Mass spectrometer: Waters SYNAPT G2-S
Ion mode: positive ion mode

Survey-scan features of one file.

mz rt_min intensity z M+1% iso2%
540.3632 4.16 4.3e2 - - -
147.1175 4.16 4.1e2 - - -
332.2444 4.16 3.2e2 - - -
157.1014 4.24 1.4e3 - - -
142.0774 4.24 1.3e3 - - -
178.0781 4.24 1.2e3 - - -
502.2575 4.24 9.4e2 1 42 -
650.1656 4.24 9.1e2 - - -
295.2411 4.24 8.9e2 - - -
229.1589 4.24 8.4e2 - - -
354.1713 4.24 8.3e2 - - -
253.1941 4.24 7.9e2 - - -
482.3620 4.24 7.4e2 - - -
652.1638 4.24 7.4e2 - - -
614.1827 4.24 7.1e2 - - -
226.1437 4.24 7.1e2 - - -
152.1073 4.24 7.0e2 - - -
366.1727 4.24 5.8e2 - - -
457.2712 4.24 5.4e2 - - -
163.0757 4.24 5.4e2 - - -
289.1380 4.24 4.6e2 - - -
427.3877 4.24 3.8e2 - - -
225.1613 4.30 1.3e3 - - -
197.1322 4.30 1.3e3 - - -
708.1258 4.30 1.3e3 - - -
277.1045 4.30 1.3e3 - - -
309.2561 4.30 1.2e3 - - -
295.2048 4.30 1.2e3 - - -
194.1090 4.30 1.2e3 - - -
208.0637 4.30 1.2e3 - - -
395.2529 4.30 1.2e3 - - -
277.1938 4.30 1.2e3 - - -
143.0860 4.30 1.1e3 - - -
181.1010 4.30 1.1e3 - - -
368.1890 4.30 1.1e3 - - -
241.1948 4.30 9.0e2 - - -
722.5107 4.30 9.0e2 - - -
255.1738 4.30 8.9e2 - - -
574.3475 4.30 7.9e2 - - -
193.1013 4.30 7.6e2 - - -
